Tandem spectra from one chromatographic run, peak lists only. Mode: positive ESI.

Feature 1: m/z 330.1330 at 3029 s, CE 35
> Masse 120.8986 Int. 23
> Masse 138.0557 Int. 66
> Masse 160.9893 Int. 77
> Masse 193.0438 Int. 1000

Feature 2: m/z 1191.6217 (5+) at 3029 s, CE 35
> Masse 1150.8684 Int. 197
> Masse 1793.9882 Int. 144
> Masse 1932.2203 Int. 229
> Masse 1949.0089 Int. 229
> Masse 1957.5111 Int. 363
> Masse 1965.5836 Int. 329
> Masse 1976.9714 Int. 1000
> Masse 1979.9290 Int. 284
> Masse 1982.7556 Int. 143
> Masse 1985.5656 Int. 864

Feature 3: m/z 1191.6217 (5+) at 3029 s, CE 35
> Masse 1110.5082 Int. 306
> Masse 1150.9934 Int. 276
> Masse 1342.5983 Int. 320
> Masse 1370.9077 Int. 684
> Masse 1901.6018 Int. 1000
> Masse 1940.6984 Int. 286
> Masse 1950.5414 Int. 264
> Masse 1963.5211 Int. 570
> Masse 1982.6595 Int. 616
> Masse 1995.5670 Int. 289

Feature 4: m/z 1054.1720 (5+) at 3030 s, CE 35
> Masse 1026.4607 Int. 639
> Masse 1131.1614 Int. 1000
> Masse 1159.0159 Int. 279
> Masse 1159.7407 Int. 268
> Masse 1278.7216 Int. 288
> Masse 1920.7494 Int. 421
> Masse 1957.3285 Int. 251
> Masse 1963.9641 Int. 462
> Masse 1976.9021 Int. 412
> Masse 1989.8977 Int. 219

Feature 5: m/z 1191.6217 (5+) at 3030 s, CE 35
> Masse 1151.2388 Int. 203
> Masse 1225.3694 Int. 72
> Masse 1370.5781 Int. 172
> Masse 1406.6381 Int. 92
> Masse 1438.9010 Int. 62
> Masse 1869.2546 Int. 82
> Masse 1974.4817 Int. 73
> Masse 1984.7800 Int. 115
> Masse 1998.4039 Int. 1000
> Masse 1999.2115 Int. 64

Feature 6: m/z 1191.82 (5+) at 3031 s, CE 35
> Masse 1148.3477 Int. 171
> Masse 1151.1046 Int. 577
> Masse 1859.4801 Int. 562
> Masse 1956.9100 Int. 249
> Masse 1975.1610 Int. 280
> Masse 1978.9532 Int. 261
> Masse 1979.6970 Int. 1000
> Masse 1984.2703 Int. 546
> Masse 1985.8469 Int. 331
> Masse 1987.6614 Int. 217

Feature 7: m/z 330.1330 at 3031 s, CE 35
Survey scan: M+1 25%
> Masse 121.0284 Int. 42
> Masse 132.9804 Int. 19
> Masse 138.0275 Int. 38
> Masse 160.9995 Int. 103
> Masse 193.0029 Int. 1000
> Masse 312.2763 Int. 12

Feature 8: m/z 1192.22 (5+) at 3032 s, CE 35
> Masse 1154.5409 Int. 510
> Masse 1342.4287 Int. 362
> Masse 1370.9285 Int. 804
> Masse 1384.8284 Int. 373
> Masse 1439.0095 Int. 788
> Masse 1877.8274 Int. 372
> Masse 1915.4806 Int. 340
> Masse 1940.6149 Int. 1000
> Masse 1977.2887 Int. 362
> Masse 1978.5350 Int. 775

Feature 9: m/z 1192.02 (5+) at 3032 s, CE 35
> Masse 1097.0472 Int. 233
> Masse 1151.3616 Int. 299
> Masse 1402.1943 Int. 226
> Masse 1814.7161 Int. 255
> Masse 1861.5824 Int. 295
> Masse 1894.3425 Int. 219
> Masse 1968.0231 Int. 361
> Masse 1979.3361 Int. 735
> Masse 1989.4552 Int. 292
> Masse 1991.4725 Int. 1000

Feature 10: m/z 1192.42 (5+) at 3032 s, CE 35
> Masse 1151.5463 Int. 321
> Masse 1370.7435 Int. 359
> Masse 1406.8778 Int. 323
> Masse 1438.8998 Int. 347
> Masse 1839.1820 Int. 246
> Masse 1918.8245 Int. 244
> Masse 1926.1658 Int. 182
> Masse 1929.1091 Int. 658
> Masse 1960.2297 Int. 246
> Masse 1999.3553 Int. 1000

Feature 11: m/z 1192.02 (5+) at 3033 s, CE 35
> Masse 1096.5684 Int. 78
> Masse 1151.1213 Int. 134
> Masse 1154.6724 Int. 146
> Masse 1370.7223 Int. 102
> Masse 1859.4325 Int. 127
> Masse 1936.2201 Int. 92
> Masse 1942.9843 Int. 143
> Masse 1977.6462 Int. 89
> Masse 1993.6198 Int. 1000
> Masse 1996.6232 Int. 338

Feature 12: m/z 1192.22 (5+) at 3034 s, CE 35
> Masse 1151.2275 Int. 694
> Masse 1342.3163 Int. 537
> Masse 1370.7472 Int. 1000
> Masse 1384.9557 Int. 311
> Masse 1406.7321 Int. 769
> Masse 1438.7421 Int. 740
> Masse 1889.9934 Int. 338
> Masse 1931.4330 Int. 242
> Masse 1938.7087 Int. 253
> Masse 1982.1522 Int. 424

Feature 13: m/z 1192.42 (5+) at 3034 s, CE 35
> Masse 1151.2104 Int. 614
> Masse 1154.7231 Int. 338
> Masse 1314.2511 Int. 585
> Masse 1370.9375 Int. 1000
> Masse 1385.1085 Int. 312
> Masse 1406.8561 Int. 626
> Masse 1434.4169 Int. 612
> Masse 1438.8496 Int. 563
> Masse 1800.7604 Int. 354
> Masse 1989.8971 Int. 265

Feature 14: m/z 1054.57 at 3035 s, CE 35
> Masse 633.2737 Int. 91
> Masse 746.4855 Int. 200
> Masse 828.3920 Int. 145
> Masse 934.4507 Int. 93
> Masse 985.8945 Int. 171
> Masse 1001.8756 Int. 94
> Masse 1005.1924 Int. 90
> Masse 1012.1927 Int. 318
> Masse 1023.7983 Int. 259
> Masse 1026.6116 Int. 1000

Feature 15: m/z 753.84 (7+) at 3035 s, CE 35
> Masse 709.9803 Int. 331
> Masse 739.8716 Int. 312
> Masse 768.1594 Int. 292
> Masse 796.1974 Int. 374
> Masse 800.2855 Int. 283
> Masse 818.1531 Int. 1000
> Masse 821.2826 Int. 739
> Masse 821.9442 Int. 344
> Masse 844.1910 Int. 303
> Masse 934.3235 Int. 934

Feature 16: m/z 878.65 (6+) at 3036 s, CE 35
> Masse 718.0690 Int. 98
> Masse 818.1632 Int. 121
> Masse 846.2712 Int. 108
> Masse 919.7332 Int. 144
> Masse 934.0612 Int. 697
> Masse 958.8925 Int. 1000
> Masse 979.6922 Int. 107
> Masse 1026.4097 Int. 316
> Masse 1877.5560 Int. 113
> Masse 1953.4586 Int. 225

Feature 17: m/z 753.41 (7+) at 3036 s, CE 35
> Masse 717.9727 Int. 315
> Masse 736.1622 Int. 363
> Masse 767.4274 Int. 548
> Masse 818.0323 Int. 849
> Masse 821.2481 Int. 1000
> Masse 846.1094 Int. 284
> Masse 846.7305 Int. 273
> Masse 934.1506 Int. 858
> Masse 1842.6417 Int. 353
> Masse 1884.3478 Int. 472

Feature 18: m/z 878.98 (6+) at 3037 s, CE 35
> Masse 717.9842 Int. 125
> Masse 901.7637 Int. 103
> Masse 919.9082 Int. 128
> Masse 934.2397 Int. 905
> Masse 958.3749 Int. 95
> Masse 959.1709 Int. 1000
> Masse 983.7459 Int. 104
> Masse 1012.4734 Int. 93
> Masse 1022.5120 Int. 107
> Masse 1026.5894 Int. 311

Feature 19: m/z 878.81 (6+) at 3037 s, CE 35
> Masse 920.0933 Int. 83
> Masse 934.1758 Int. 560
> Masse 950.6340 Int. 71
> Masse 958.8935 Int. 585
> Masse 1012.1194 Int. 77
> Masse 1026.6268 Int. 227
> Masse 1937.9200 Int. 272
> Masse 1941.0720 Int. 188
> Masse 1969.4304 Int. 85
> Masse 1976.8468 Int. 1000

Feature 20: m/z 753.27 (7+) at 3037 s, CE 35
> Masse 699.0060 Int. 303
> Masse 740.0584 Int. 324
> Masse 767.1055 Int. 404
> Masse 767.8679 Int. 471
> Masse 809.4726 Int. 289
> Masse 817.9596 Int. 890
> Masse 821.3029 Int. 1000
> Masse 934.0639 Int. 917
> Masse 958.9841 Int. 274
> Masse 1985.4856 Int. 998

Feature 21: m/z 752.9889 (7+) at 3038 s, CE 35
> Masse 718.0154 Int. 280
> Masse 767.5216 Int. 590
> Masse 818.0875 Int. 434
> Masse 821.3745 Int. 925
> Masse 846.3662 Int. 264
> Masse 864.1992 Int. 262
> Masse 934.1569 Int. 1000
> Masse 1931.4196 Int. 261
> Masse 1973.6989 Int. 252
> Masse 1985.0358 Int. 302

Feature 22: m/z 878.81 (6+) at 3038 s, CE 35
> Masse 718.1040 Int. 98
> Masse 746.3774 Int. 115
> Masse 901.4050 Int. 91
> Masse 920.0879 Int. 133
> Masse 934.2601 Int. 660
> Masse 959.0945 Int. 1000
> Masse 1012.3542 Int. 101
> Masse 1026.4869 Int. 279
> Masse 1943.6223 Int. 145
> Masse 1989.5026 Int. 486

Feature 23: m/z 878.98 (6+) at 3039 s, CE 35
> Masse 746.4360 Int. 93
> Masse 846.3427 Int. 101
> Masse 864.4228 Int. 92
> Masse 919.8001 Int. 87
> Masse 934.2912 Int. 789
> Masse 958.9493 Int. 1000
> Masse 959.7700 Int. 93
> Masse 1026.2158 Int. 264
> Masse 1054.7528 Int. 90
> Masse 1992.5311 Int. 115

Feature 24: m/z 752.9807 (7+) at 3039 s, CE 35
> Masse 709.9030 Int. 241
> Masse 717.9462 Int. 254
> Masse 739.8410 Int. 454
> Masse 767.4154 Int. 688
> Masse 821.4536 Int. 1000
> Masse 844.0284 Int. 314
> Masse 864.2006 Int. 285
> Masse 887.1228 Int. 375
> Masse 933.9839 Int. 686
> Masse 1991.0704 Int. 312

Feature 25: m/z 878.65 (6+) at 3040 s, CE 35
> Masse 746.1048 Int. 83
> Masse 817.9671 Int. 100
> Masse 864.2742 Int. 68
> Masse 905.0842 Int. 92
> Masse 934.0995 Int. 896
> Masse 958.8734 Int. 1000
> Masse 993.4345 Int. 79
> Masse 1026.2858 Int. 341
> Masse 1900.9625 Int. 106
> Masse 1996.3458 Int. 94

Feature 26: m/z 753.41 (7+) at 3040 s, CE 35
> Masse 767.2542 Int. 344
> Masse 800.2064 Int. 402
> Masse 818.1362 Int. 785
> Masse 821.5181 Int. 975
> Masse 887.0737 Int. 415
> Masse 934.0708 Int. 617
> Masse 934.8001 Int. 342
> Masse 1990.7415 Int. 1000
> Masse 1992.4099 Int. 846
> Masse 1997.0085 Int. 423

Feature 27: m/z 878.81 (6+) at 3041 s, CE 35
> Masse 718.0530 Int. 136
> Masse 767.8011 Int. 114
> Masse 846.1649 Int. 108
> Masse 864.3439 Int. 139
> Masse 904.9770 Int. 178
> Masse 919.7451 Int. 108
> Masse 934.3191 Int. 889
> Masse 958.9631 Int. 1000
> Masse 1026.5413 Int. 294
> Masse 1942.7369 Int. 104

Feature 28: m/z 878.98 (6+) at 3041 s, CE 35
> Masse 818.1253 Int. 259
> Masse 919.8947 Int. 184
> Masse 934.1721 Int. 678
> Masse 958.9458 Int. 1000
> Masse 959.6989 Int. 190
> Masse 1026.5603 Int. 273
> Masse 1918.1906 Int. 512
> Masse 1971.6613 Int. 211
> Masse 1986.5707 Int. 143
> Masse 1989.7546 Int. 157

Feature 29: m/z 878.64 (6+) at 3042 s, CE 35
> Masse 717.8537 Int. 124
> Masse 818.0466 Int. 107
> Masse 919.8201 Int. 183
> Masse 934.1350 Int. 544
> Masse 958.9651 Int. 1000
> Masse 960.0109 Int. 110
> Masse 983.5818 Int. 109
> Masse 1012.2717 Int. 120
> Masse 1026.7238 Int. 291
> Masse 1894.5768 Int. 107

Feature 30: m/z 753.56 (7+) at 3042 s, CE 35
> Masse 573.8589 Int. 274
> Masse 718.0699 Int. 210
> Masse 795.7304 Int. 188
> Masse 800.7341 Int. 265
> Masse 818.0347 Int. 769
> Masse 821.4699 Int. 790
> Masse 846.5532 Int. 172
> Masse 934.6777 Int. 219
> Masse 1976.6344 Int. 1000
> Masse 1994.4128 Int. 195

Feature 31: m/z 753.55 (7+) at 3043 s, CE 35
> Masse 767.4947 Int. 328
> Masse 800.3439 Int. 260
> Masse 818.0010 Int. 463
> Masse 821.4019 Int. 658
> Masse 846.5726 Int. 224
> Masse 887.1804 Int. 219
> Masse 934.3941 Int. 499
> Masse 1868.5021 Int. 451
> Masse 1871.0116 Int. 1000
> Masse 1979.7252 Int. 334

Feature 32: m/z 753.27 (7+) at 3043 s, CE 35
> Masse 767.4875 Int. 992
> Masse 800.2436 Int. 433
> Masse 817.9286 Int. 681
> Masse 821.4509 Int. 1000
> Masse 887.0308 Int. 458
> Masse 933.9734 Int. 532
> Masse 958.8380 Int. 671
> Masse 1874.5271 Int. 378
> Masse 1927.3490 Int. 405
> Masse 1966.2362 Int. 587

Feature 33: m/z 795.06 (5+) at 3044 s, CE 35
> Masse 755.2382 Int. 83
> Masse 812.2702 Int. 88
> Masse 841.1959 Int. 26
> Masse 855.6506 Int. 34
> Masse 856.6345 Int. 22
> Masse 873.4888 Int. 27
> Masse 943.8434 Int. 1000
> Masse 1979.4991 Int. 28
> Masse 1986.9855 Int. 32
> Masse 1991.3173 Int. 36

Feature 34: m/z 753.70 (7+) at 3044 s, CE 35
> Masse 699.0982 Int. 263
> Masse 709.7887 Int. 385
> Masse 800.2642 Int. 422
> Masse 818.5800 Int. 358
> Masse 821.4058 Int. 1000
> Masse 844.0709 Int. 180
> Masse 887.1910 Int. 353
> Masse 934.3909 Int. 503
> Masse 1913.1506 Int. 921
> Masse 1946.5028 Int. 258

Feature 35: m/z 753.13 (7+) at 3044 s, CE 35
> Masse 767.3068 Int. 997
> Masse 817.9266 Int. 542
> Masse 821.3614 Int. 1000
> Masse 822.7663 Int. 315
> Masse 846.3632 Int. 434
> Masse 934.0071 Int. 473
> Masse 1904.5924 Int. 707
> Masse 1927.3541 Int. 697
> Masse 1941.3956 Int. 433
> Masse 1992.4027 Int. 325

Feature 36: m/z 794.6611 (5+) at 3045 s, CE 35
> Masse 755.3539 Int. 131
> Masse 812.5018 Int. 102
> Masse 855.9470 Int. 32
> Masse 919.3898 Int. 35
> Masse 939.2766 Int. 32
> Masse 943.7995 Int. 1000
> Masse 944.9545 Int. 28
> Masse 1949.9503 Int. 54
> Masse 1987.1892 Int. 116
> Masse 1991.1578 Int. 43

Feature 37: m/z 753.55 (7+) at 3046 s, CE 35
> Masse 767.5365 Int. 477
> Masse 800.4361 Int. 389
> Masse 818.3819 Int. 525
> Masse 821.7558 Int. 558
> Masse 844.1964 Int. 293
> Masse 846.4028 Int. 583
> Masse 934.1772 Int. 839
> Masse 1889.6534 Int. 292
> Masse 1936.1698 Int. 1000
> Masse 1989.9860 Int. 579

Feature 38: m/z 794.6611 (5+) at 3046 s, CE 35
> Masse 812.6808 Int. 68
> Masse 943.7546 Int. 1000
> Masse 1826.1171 Int. 49
> Masse 1948.0944 Int. 184
> Masse 1956.9930 Int. 45
> Masse 1957.7350 Int. 89
> Masse 1963.1736 Int. 109
> Masse 1982.3864 Int. 47
> Masse 1986.8600 Int. 152
> Masse 1997.3390 Int. 508

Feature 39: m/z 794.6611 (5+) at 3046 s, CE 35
> Masse 812.3731 Int. 40
> Masse 901.9122 Int. 38
> Masse 919.0991 Int. 34
> Masse 943.8347 Int. 1000
> Masse 1902.6923 Int. 48
> Masse 1913.8655 Int. 80
> Masse 1928.8915 Int. 31
> Masse 1934.1075 Int. 71
> Masse 1944.5240 Int. 69
> Masse 1975.5881 Int. 65

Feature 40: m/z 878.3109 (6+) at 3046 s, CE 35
> Masse 718.1338 Int. 128
> Masse 767.2113 Int. 127
> Masse 909.7873 Int. 156
> Masse 919.8024 Int. 126
> Masse 934.0731 Int. 739
> Masse 958.8118 Int. 1000
> Masse 1026.3905 Int. 498
> Masse 1910.9615 Int. 128
> Masse 1919.2977 Int. 123
> Masse 1992.9952 Int. 120

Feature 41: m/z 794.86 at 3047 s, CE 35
> Masse 526.1821 Int. 285
> Masse 604.0293 Int. 97
> Masse 642.3419 Int. 196
> Masse 684.7601 Int. 119
> Masse 703.5224 Int. 200
> Masse 709.6458 Int. 492
> Masse 725.5317 Int. 393
> Masse 755.1777 Int. 1000
> Masse 755.9049 Int. 104
> Masse 776.4564 Int. 156

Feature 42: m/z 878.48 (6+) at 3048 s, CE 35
> Masse 818.1686 Int. 111
> Masse 864.0710 Int. 132
> Masse 934.0159 Int. 1000
> Masse 958.7957 Int. 732
> Masse 1026.3856 Int. 188
> Masse 1891.3253 Int. 192
> Masse 1905.3484 Int. 336
> Masse 1933.4371 Int. 324
> Masse 1996.4910 Int. 133
> Masse 1999.1864 Int. 243

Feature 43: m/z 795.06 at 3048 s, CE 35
> Masse 642.2885 Int. 99
> Masse 687.9044 Int. 57
> Masse 703.2153 Int. 59
> Masse 704.3698 Int. 122
> Masse 709.6990 Int. 76
> Masse 725.4219 Int. 303
> Masse 755.2814 Int. 1000
> Masse 756.2697 Int. 58
> Masse 758.9941 Int. 65
> Masse 784.3498 Int. 92

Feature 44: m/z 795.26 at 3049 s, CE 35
> Masse 560.2858 Int. 40
> Masse 629.2103 Int. 114
> Masse 703.8450 Int. 105
> Masse 709.8566 Int. 129
> Masse 725.5276 Int. 224
> Masse 726.3507 Int. 110
> Masse 736.8752 Int. 52
> Masse 755.3699 Int. 1000
> Masse 776.3810 Int. 51
> Masse 783.8499 Int. 41

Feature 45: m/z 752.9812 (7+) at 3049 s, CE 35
> Masse 767.1246 Int. 537
> Masse 796.1107 Int. 369
> Masse 821.3483 Int. 564
> Masse 844.0375 Int. 342
> Masse 846.2420 Int. 804
> Masse 934.0651 Int. 380
> Masse 1918.4207 Int. 1000
> Masse 1931.9358 Int. 765
> Masse 1953.3806 Int. 404
> Masse 1960.7540 Int. 294

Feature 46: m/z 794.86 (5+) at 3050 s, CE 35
> Masse 647.0161 Int. 22
> Masse 755.1848 Int. 94
> Masse 812.4438 Int. 145
> Masse 855.5766 Int. 36
> Masse 856.4855 Int. 21
> Masse 901.5984 Int. 41
> Masse 939.5018 Int. 77
> Masse 943.7682 Int. 1000
> Masse 944.7366 Int. 50
> Masse 971.2176 Int. 26

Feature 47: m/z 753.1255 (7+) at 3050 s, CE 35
> Masse 718.0372 Int. 212
> Masse 739.9061 Int. 248
> Masse 818.2905 Int. 214
> Masse 821.4351 Int. 1000
> Masse 843.9944 Int. 210
> Masse 846.3178 Int. 259
> Masse 864.2613 Int. 211
> Masse 887.1069 Int. 327
> Masse 934.1005 Int. 722
> Masse 934.7580 Int. 237

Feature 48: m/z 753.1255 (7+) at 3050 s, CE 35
> Masse 767.3461 Int. 56
> Masse 795.5703 Int. 37
> Masse 818.0446 Int. 60
> Masse 821.1874 Int. 80
> Masse 846.3964 Int. 53
> Masse 934.1199 Int. 78
> Masse 1873.1149 Int. 285
> Masse 1978.4670 Int. 1000
> Masse 1987.0164 Int. 289
> Masse 1996.3333 Int. 47

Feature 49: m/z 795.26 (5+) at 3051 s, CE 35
> Masse 855.6988 Int. 78
> Masse 856.6031 Int. 47
> Masse 943.8713 Int. 1000
> Masse 1798.3368 Int. 56
> Masse 1930.9406 Int. 203
> Masse 1947.0216 Int. 123
> Masse 1960.7450 Int. 180
> Masse 1982.5997 Int. 259
> Masse 1987.3376 Int. 46
> Masse 1994.0525 Int. 181

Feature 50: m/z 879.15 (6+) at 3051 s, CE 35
> Masse 746.3998 Int. 115
> Masse 818.2982 Int. 154
> Masse 919.9879 Int. 125
> Masse 934.3096 Int. 769
> Masse 958.5026 Int. 76
> Masse 959.1812 Int. 1000
> Masse 1026.7617 Int. 289
> Masse 1949.6517 Int. 143
> Masse 1992.3790 Int. 356
> Masse 1994.0460 Int. 91

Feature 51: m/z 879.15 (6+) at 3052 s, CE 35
> Masse 746.4506 Int. 94
> Masse 927.8640 Int. 93
> Masse 934.4683 Int. 553
> Masse 958.9920 Int. 1000
> Masse 959.8810 Int. 103
> Masse 1026.7507 Int. 252
> Masse 1924.8109 Int. 219
> Masse 1964.0529 Int. 519
> Masse 1990.6101 Int. 514
> Masse 1994.3065 Int. 145

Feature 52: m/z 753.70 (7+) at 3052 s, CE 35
> Masse 768.5123 Int. 225
> Masse 795.9190 Int. 301
> Masse 800.2781 Int. 244
> Masse 818.0510 Int. 443
> Masse 821.4875 Int. 858
> Masse 843.9694 Int. 299
> Masse 887.2969 Int. 280
> Masse 934.2549 Int. 733
> Masse 1920.3409 Int. 611
> Masse 1957.5037 Int. 1000

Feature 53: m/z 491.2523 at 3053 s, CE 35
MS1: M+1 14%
> Masse 287.1339 Int. 218
> Masse 300.0467 Int. 44
> Masse 318.2853 Int. 279
> Masse 374.0891 Int. 1000
> Masse 436.6716 Int. 33
> Masse 455.2343 Int. 424
> Masse 473.1735 Int. 658
> Masse 473.9442 Int. 51
> Masse 474.8675 Int. 72
> Masse 482.2469 Int. 26

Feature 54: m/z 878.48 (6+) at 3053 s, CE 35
> Masse 818.1987 Int. 75
> Masse 934.0303 Int. 204
> Masse 958.7517 Int. 222
> Masse 1005.4903 Int. 60
> Masse 1922.8934 Int. 140
> Masse 1939.8416 Int. 54
> Masse 1942.3104 Int. 120
> Masse 1955.5594 Int. 83
> Masse 1981.2839 Int. 1000
> Masse 1999.7443 Int. 220

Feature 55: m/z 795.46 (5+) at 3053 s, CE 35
> Masse 755.3090 Int. 90
> Masse 812.3842 Int. 143
> Masse 943.1411 Int. 64
> Masse 943.8110 Int. 1000
> Masse 944.5737 Int. 160
> Masse 1948.8551 Int. 98
> Masse 1968.9364 Int. 484
> Masse 1977.0803 Int. 164
> Masse 1990.3417 Int. 76
> Masse 1999.8621 Int. 110

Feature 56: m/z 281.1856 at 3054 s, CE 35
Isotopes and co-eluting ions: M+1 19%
> Masse 201.1337 Int. 154
> Masse 218.1050 Int. 20
> Masse 234.1495 Int. 1000
> Masse 235.2219 Int. 70
> Masse 263.0508 Int. 18

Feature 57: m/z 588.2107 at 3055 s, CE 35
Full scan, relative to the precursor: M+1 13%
> Masse 179.0879 Int. 70
> Masse 214.9586 Int. 30
> Masse 232.9821 Int. 36
> Masse 281.1973 Int. 185
> Masse 308.2072 Int. 1000
> Masse 459.1450 Int. 40
> Masse 536.6520 Int. 28
> Masse 570.4185 Int. 30
> Masse 571.2966 Int. 40
> Masse 579.3113 Int. 26

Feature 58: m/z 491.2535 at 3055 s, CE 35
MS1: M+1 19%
> Masse 201.1112 Int. 67
> Masse 205.1198 Int. 78
> Masse 286.9243 Int. 133
> Masse 318.1662 Int. 347
> Masse 346.0550 Int. 59
> Masse 374.1396 Int. 1000
> Masse 455.0952 Int. 271
> Masse 458.8794 Int. 30
> Masse 473.2954 Int. 578
> Masse 474.4506 Int. 38

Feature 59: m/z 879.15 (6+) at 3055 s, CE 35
> Masse 718.1896 Int. 89
> Masse 746.3758 Int. 76
> Masse 800.1897 Int. 79
> Masse 928.0054 Int. 116
> Masse 934.1682 Int. 563
> Masse 934.9639 Int. 249
> Masse 958.9780 Int. 1000
> Masse 959.6629 Int. 212
> Masse 1012.7364 Int. 101
> Masse 1026.7290 Int. 309

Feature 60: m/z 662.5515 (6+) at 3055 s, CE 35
> Masse 642.1627 Int. 405
> Masse 644.1646 Int. 126
> Masse 647.1655 Int. 401
> Masse 703.5598 Int. 335
> Masse 704.3293 Int. 115
> Masse 789.8370 Int. 112
> Masse 790.7589 Int. 115
> Masse 856.0333 Int. 1000
> Masse 1952.3328 Int. 153
> Masse 1998.9440 Int. 427

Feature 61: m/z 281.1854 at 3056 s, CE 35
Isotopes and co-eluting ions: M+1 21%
> Masse 201.1702 Int. 191
> Masse 218.2379 Int. 37
> Masse 234.1463 Int. 1000
> Masse 235.1938 Int. 78

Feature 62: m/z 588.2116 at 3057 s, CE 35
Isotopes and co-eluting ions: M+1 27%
> Masse 179.0093 Int. 48
> Masse 233.2020 Int. 41
> Masse 237.0246 Int. 20
> Masse 281.1488 Int. 109
> Masse 308.1378 Int. 1000
> Masse 540.3242 Int. 14
> Masse 549.0950 Int. 18
> Masse 554.3462 Int. 20
> Masse 559.9874 Int. 17
> Masse 570.0453 Int. 42

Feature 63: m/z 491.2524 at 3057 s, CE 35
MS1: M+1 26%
> Masse 205.0045 Int. 72
> Masse 287.0508 Int. 72
> Masse 318.1007 Int. 285
> Masse 346.2538 Int. 37
> Masse 374.0523 Int. 1000
> Masse 455.1783 Int. 348
> Masse 468.9051 Int. 27
> Masse 472.6932 Int. 71
> Masse 473.3353 Int. 455
> Masse 474.6795 Int. 58

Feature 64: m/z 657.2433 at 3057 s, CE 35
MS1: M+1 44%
> Masse 355.1570 Int. 231
> Masse 380.2684 Int. 87
> Masse 478.2212 Int. 13
> Masse 492.1987 Int. 251
> Masse 492.9069 Int. 12
> Masse 520.1540 Int. 1000
> Masse 621.2828 Int. 13
> Masse 628.8755 Int. 14
> Masse 633.0238 Int. 19
> Masse 639.2589 Int. 46

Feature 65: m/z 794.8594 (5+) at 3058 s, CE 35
> Masse 755.3936 Int. 137
> Masse 812.6086 Int. 134
> Masse 855.8709 Int. 58
> Masse 919.8845 Int. 32
> Masse 943.8081 Int. 1000
> Masse 944.8694 Int. 81
> Masse 1962.3370 Int. 36
> Masse 1963.1477 Int. 56
> Masse 1973.7877 Int. 139
> Masse 1985.3700 Int. 49

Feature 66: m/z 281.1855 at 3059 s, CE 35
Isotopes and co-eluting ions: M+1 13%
> Masse 201.1317 Int. 163
> Masse 218.1835 Int. 20
> Masse 234.1214 Int. 1000
> Masse 235.2124 Int. 84

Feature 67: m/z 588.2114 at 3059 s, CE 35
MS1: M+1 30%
> Masse 179.0705 Int. 33
> Masse 233.1971 Int. 57
> Masse 253.2566 Int. 17
> Masse 281.1820 Int. 166
> Masse 291.2029 Int. 16
> Masse 308.0693 Int. 1000
> Masse 453.4252 Int. 18
> Masse 543.8467 Int. 30
> Masse 567.9935 Int. 16
> Masse 570.5977 Int. 21

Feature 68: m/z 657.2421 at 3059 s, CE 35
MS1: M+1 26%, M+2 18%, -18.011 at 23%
> Masse 355.2280 Int. 164
> Masse 380.1523 Int. 58
> Masse 486.0472 Int. 19
> Masse 492.1602 Int. 221
> Masse 520.2375 Int. 1000
> Masse 538.9268 Int. 15
> Masse 562.5793 Int. 20
> Masse 620.6208 Int. 30
> Masse 625.5357 Int. 19
> Masse 639.0881 Int. 30

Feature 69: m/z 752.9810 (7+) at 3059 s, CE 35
> Masse 718.0626 Int. 358
> Masse 800.3239 Int. 272
> Masse 818.2130 Int. 518
> Masse 821.0892 Int. 344
> Masse 821.7451 Int. 764
> Masse 844.1902 Int. 254
> Masse 846.5494 Int. 373
> Masse 887.2917 Int. 561
> Masse 934.2520 Int. 1000
> Masse 958.9930 Int. 280

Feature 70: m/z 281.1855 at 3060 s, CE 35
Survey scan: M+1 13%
> Masse 201.1735 Int. 55
> Masse 202.1994 Int. 141
> Masse 219.2195 Int. 18
> Masse 234.1402 Int. 324
> Masse 235.1574 Int. 1000
> Masse 236.2034 Int. 80

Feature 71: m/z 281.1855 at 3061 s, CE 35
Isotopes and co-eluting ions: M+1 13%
> Masse 201.0623 Int. 25
> Masse 202.1204 Int. 169
> Masse 219.2313 Int. 24
> Masse 234.2746 Int. 144
> Masse 235.1728 Int. 1000
> Masse 236.1221 Int. 104

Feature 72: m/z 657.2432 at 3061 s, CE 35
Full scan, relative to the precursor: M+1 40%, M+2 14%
> Masse 281.0322 Int. 15
> Masse 323.0982 Int. 31
> Masse 329.2289 Int. 14
> Masse 355.1009 Int. 214
> Masse 380.2169 Int. 59
> Masse 492.1359 Int. 293
> Masse 520.1616 Int. 1000
> Masse 618.0231 Int. 20
> Masse 639.4504 Int. 18
> Masse 641.0375 Int. 24

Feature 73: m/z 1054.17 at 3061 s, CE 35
> Masse 689.4571 Int. 214
> Masse 691.8007 Int. 223
> Masse 920.0862 Int. 448
> Masse 931.3392 Int. 359
> Masse 942.9148 Int. 438
> Masse 959.1422 Int. 358
> Masse 961.2905 Int. 370
> Masse 1012.2722 Int. 286
> Masse 1026.2111 Int. 1000
> Masse 1027.0870 Int. 687

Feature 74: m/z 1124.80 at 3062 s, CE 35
> Masse 626.2401 Int. 254
> Masse 723.5137 Int. 141
> Masse 755.6954 Int. 104
> Masse 797.2583 Int. 334
> Masse 921.8020 Int. 133
> Masse 968.0223 Int. 419
> Masse 990.4180 Int. 229
> Masse 1081.2700 Int. 1000

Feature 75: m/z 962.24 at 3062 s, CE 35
> Masse 546.9814 Int. 254
> Masse 722.8256 Int. 293
> Masse 727.0940 Int. 540
> Masse 854.8054 Int. 600
> Masse 879.0439 Int. 1000
> Masse 896.8166 Int. 391
> Masse 912.9562 Int. 337
> Masse 915.2413 Int. 343
> Masse 929.9159 Int. 417
> Masse 935.6140 Int. 556

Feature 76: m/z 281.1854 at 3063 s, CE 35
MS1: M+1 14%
> Masse 201.1347 Int. 30
> Masse 202.1534 Int. 148
> Masse 219.2089 Int. 27
> Masse 234.1897 Int. 133
> Masse 235.1559 Int. 1000
> Masse 236.0841 Int. 87

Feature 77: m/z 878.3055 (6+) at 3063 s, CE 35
> Masse 846.4531 Int. 109
> Masse 909.8286 Int. 80
> Masse 919.6651 Int. 83
> Masse 934.1694 Int. 526
> Masse 958.9708 Int. 1000
> Masse 979.7319 Int. 80
> Masse 1026.5179 Int. 139
> Masse 1890.0736 Int. 107
> Masse 1906.9794 Int. 86
> Masse 1977.1422 Int. 171

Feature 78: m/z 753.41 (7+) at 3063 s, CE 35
> Masse 709.9199 Int. 127
> Masse 767.3350 Int. 238
> Masse 795.8907 Int. 153
> Masse 821.4089 Int. 302
> Masse 886.9939 Int. 239
> Masse 934.0693 Int. 248
> Masse 959.0141 Int. 138
> Masse 1890.9285 Int. 142
> Masse 1892.9908 Int. 124
> Masse 1998.6692 Int. 1000

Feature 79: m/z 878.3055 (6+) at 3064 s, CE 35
> Masse 767.5241 Int. 240
> Masse 934.0975 Int. 508
> Masse 958.8928 Int. 914
> Masse 959.5690 Int. 358
> Masse 1026.6338 Int. 202
> Masse 1853.5150 Int. 203
> Masse 1893.3060 Int. 186
> Masse 1917.3469 Int. 179
> Masse 1972.4684 Int. 1000
> Masse 1996.7703 Int. 474

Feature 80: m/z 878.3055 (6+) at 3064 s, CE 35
> Masse 818.2629 Int. 166
> Masse 919.4622 Int. 173
> Masse 934.3726 Int. 458
> Masse 959.0126 Int. 817
> Masse 1012.2200 Int. 189
> Masse 1923.3910 Int. 147
> Masse 1947.0255 Int. 174
> Masse 1987.8983 Int. 334
> Masse 1994.4706 Int. 1000
> Masse 1998.7264 Int. 462

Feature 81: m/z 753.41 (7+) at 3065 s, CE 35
> Masse 767.4315 Int. 713
> Masse 800.4163 Int. 331
> Masse 818.0256 Int. 349
> Masse 821.3559 Int. 941
> Masse 822.0905 Int. 339
> Masse 934.2651 Int. 1000
> Masse 958.9127 Int. 330
> Masse 1864.6102 Int. 384
> Masse 1948.5536 Int. 439
> Masse 1949.7434 Int. 371

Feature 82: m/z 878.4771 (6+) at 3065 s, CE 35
> Masse 800.2319 Int. 116
> Masse 817.9229 Int. 134
> Masse 919.9775 Int. 188
> Masse 934.2834 Int. 833
> Masse 959.0383 Int. 1000
> Masse 1012.3348 Int. 177
> Masse 1026.4065 Int. 155
> Masse 1903.6760 Int. 558
> Masse 1963.6676 Int. 129
> Masse 1988.0153 Int. 980

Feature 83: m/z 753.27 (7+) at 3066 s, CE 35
> Masse 699.0137 Int. 323
> Masse 717.8657 Int. 362
> Masse 767.3829 Int. 500
> Masse 818.0854 Int. 865
> Masse 821.4515 Int. 931
> Masse 887.1995 Int. 354
> Masse 934.1133 Int. 1000
> Masse 1820.1122 Int. 384
> Masse 1969.6190 Int. 549
> Masse 1984.4778 Int. 387

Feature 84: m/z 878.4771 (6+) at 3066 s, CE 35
> Masse 934.8587 Int. 152
> Masse 959.1231 Int. 794
> Masse 1022.3383 Int. 163
> Masse 1026.3584 Int. 156
> Masse 1806.6058 Int. 183
> Masse 1869.9012 Int. 1000
> Masse 1933.2078 Int. 396
> Masse 1972.1610 Int. 455
> Masse 1980.1227 Int. 246
> Masse 1981.0936 Int. 328

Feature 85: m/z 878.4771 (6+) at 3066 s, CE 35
> Masse 746.3745 Int. 144
> Masse 817.9070 Int. 135
> Masse 919.8945 Int. 136
> Masse 934.1003 Int. 964
> Masse 959.0904 Int. 1000
> Masse 1012.1944 Int. 193
> Masse 1026.3680 Int. 234
> Masse 1834.9266 Int. 167
> Masse 1882.6344 Int. 612
> Masse 1946.2411 Int. 545

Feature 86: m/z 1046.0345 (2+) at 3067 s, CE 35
> Masse 1000.6086 Int. 532
> Masse 1001.5748 Int. 324
> Masse 1242.7783 Int. 305
> Masse 1341.8462 Int. 269
> Masse 1441.9213 Int. 279
> Masse 1909.0192 Int. 283
> Masse 1949.4464 Int. 533
> Masse 1994.4491 Int. 793
> Masse 1996.3043 Int. 437
> Masse 1999.4430 Int. 1000

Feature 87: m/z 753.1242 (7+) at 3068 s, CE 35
> Masse 736.2121 Int. 157
> Masse 767.6401 Int. 416
> Masse 800.0822 Int. 146
> Masse 818.2300 Int. 211
> Masse 821.5308 Int. 203
> Masse 934.1257 Int. 279
> Masse 1925.9491 Int. 170
> Masse 1955.0535 Int. 227
> Masse 1965.7692 Int. 1000
> Masse 1996.7595 Int. 483

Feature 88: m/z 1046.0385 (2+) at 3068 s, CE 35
> Masse 1000.6605 Int. 70
> Masse 1899.3585 Int. 88
> Masse 1920.6779 Int. 52
> Masse 1930.6990 Int. 69
> Masse 1939.5369 Int. 254
> Masse 1941.8220 Int. 64
> Masse 1945.1893 Int. 552
> Masse 1973.1107 Int. 53
> Masse 1980.4290 Int. 1000
> Masse 1998.0939 Int. 50

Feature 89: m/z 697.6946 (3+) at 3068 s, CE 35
> Masse 388.3021 Int. 385
> Masse 472.5293 Int. 338
> Masse 500.9612 Int. 338
> Masse 775.4885 Int. 556
> Masse 902.4503 Int. 1000
> Masse 903.0945 Int. 445
> Masse 1148.5691 Int. 329
> Masse 1316.5739 Int. 374
> Masse 1877.0045 Int. 422
> Masse 1880.7882 Int. 414

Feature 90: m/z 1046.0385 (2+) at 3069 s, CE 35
> Masse 1000.5828 Int. 1000
> Masse 1001.6302 Int. 851
> Masse 1130.5869 Int. 411
> Masse 1242.7424 Int. 549
> Masse 1243.7245 Int. 551
> Masse 1341.7438 Int. 540
> Masse 1342.7827 Int. 526
> Masse 1972.1002 Int. 540
> Masse 1987.2283 Int. 743
> Masse 1999.9352 Int. 604

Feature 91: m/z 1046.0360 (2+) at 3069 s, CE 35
> Masse 775.6619 Int. 330
> Masse 943.5676 Int. 391
> Masse 1000.6140 Int. 1000
> Masse 1001.6980 Int. 374
> Masse 1129.6384 Int. 337
> Masse 1242.7349 Int. 454
> Masse 1243.6715 Int. 343
> Masse 1341.7792 Int. 561
> Masse 1342.8513 Int. 311
> Masse 1440.8199 Int. 444

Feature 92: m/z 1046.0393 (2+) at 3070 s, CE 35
> Masse 1000.5840 Int. 441
> Masse 1001.8325 Int. 144
> Masse 1129.7375 Int. 141
> Masse 1242.7065 Int. 240
> Masse 1341.8448 Int. 134
> Masse 1440.8085 Int. 127
> Masse 1935.3790 Int. 141
> Masse 1985.6360 Int. 191
> Masse 1990.7242 Int. 158
> Masse 1992.9891 Int. 1000

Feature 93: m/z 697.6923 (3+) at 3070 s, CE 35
> Masse 659.1149 Int. 366
> Masse 775.7145 Int. 318
> Masse 902.7988 Int. 633
> Masse 1091.4137 Int. 334
> Masse 1859.4349 Int. 357
> Masse 1881.9247 Int. 480
> Masse 1913.0184 Int. 530
> Masse 1950.7867 Int. 1000
> Masse 1998.9803 Int. 502
> Masse 1999.9476 Int. 925

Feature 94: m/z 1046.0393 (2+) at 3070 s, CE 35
> Masse 944.5433 Int. 354
> Masse 1000.5920 Int. 860
> Masse 1001.5137 Int. 1000
> Masse 1129.8026 Int. 352
> Masse 1242.7607 Int. 431
> Masse 1243.6584 Int. 375
> Masse 1341.7938 Int. 426
> Masse 1342.7690 Int. 642
> Masse 1912.1838 Int. 384
> Masse 1958.4008 Int. 428

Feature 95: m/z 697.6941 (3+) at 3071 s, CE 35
> Masse 388.3536 Int. 267
> Masse 775.6153 Int. 657
> Masse 849.3848 Int. 248
> Masse 902.5098 Int. 1000
> Masse 1091.5830 Int. 346
> Masse 1875.1771 Int. 308
> Masse 1939.2963 Int. 270
> Masse 1947.0471 Int. 317
> Masse 1971.3866 Int. 410
> Masse 1978.8845 Int. 270

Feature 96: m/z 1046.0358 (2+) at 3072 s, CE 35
> Masse 775.4799 Int. 293
> Masse 902.2629 Int. 258
> Masse 943.6136 Int. 306
> Masse 1000.6396 Int. 1000
> Masse 1001.6074 Int. 369
> Masse 1129.6165 Int. 342
> Masse 1242.6882 Int. 473
> Masse 1243.7444 Int. 260
> Masse 1341.7878 Int. 502
> Masse 1342.8099 Int. 347

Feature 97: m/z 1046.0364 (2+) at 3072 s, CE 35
> Masse 1000.6166 Int. 1000
> Masse 1001.5815 Int. 844
> Masse 1129.6522 Int. 384
> Masse 1130.6447 Int. 343
> Masse 1242.7557 Int. 563
> Masse 1243.7192 Int. 563
> Masse 1341.8121 Int. 482
> Masse 1342.8048 Int. 710
> Masse 1441.7968 Int. 364
> Masse 1984.0216 Int. 384

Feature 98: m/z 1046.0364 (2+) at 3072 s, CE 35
> Masse 750.3043 Int. 185
> Masse 775.5999 Int. 224
> Masse 943.7087 Int. 126
> Masse 1000.6051 Int. 498
> Masse 1242.6787 Int. 286
> Masse 1341.6478 Int. 234
> Masse 1342.6813 Int. 154
> Masse 1440.8282 Int. 281
> Masse 1964.3650 Int. 1000
> Masse 1995.2200 Int. 950

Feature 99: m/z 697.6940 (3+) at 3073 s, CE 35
> Masse 288.3069 Int. 156
> Masse 388.3527 Int. 277
> Masse 472.4602 Int. 234
> Masse 500.8120 Int. 147
> Masse 658.9863 Int. 319
> Masse 775.5168 Int. 556
> Masse 849.3458 Int. 265
> Masse 902.5977 Int. 1000
> Masse 1091.4147 Int. 269
> Masse 1148.5250 Int. 213

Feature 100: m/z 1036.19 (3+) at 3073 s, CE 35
> Masse 959.0784 Int. 552
> Masse 959.6924 Int. 269
> Masse 986.3640 Int. 385
> Masse 992.3322 Int. 1000
> Masse 1373.8466 Int. 301
> Masse 1438.3165 Int. 618
> Masse 1439.0438 Int. 355
> Masse 1957.3983 Int. 461
> Masse 1967.9534 Int. 260
> Masse 1977.4904 Int. 311

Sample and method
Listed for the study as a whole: food metagenome, blank sample
Mass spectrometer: LTQ-FT (Thermo Fisher Scientific)
This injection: organism: food metagenome; food: Pork sausage Vienna
Dataset: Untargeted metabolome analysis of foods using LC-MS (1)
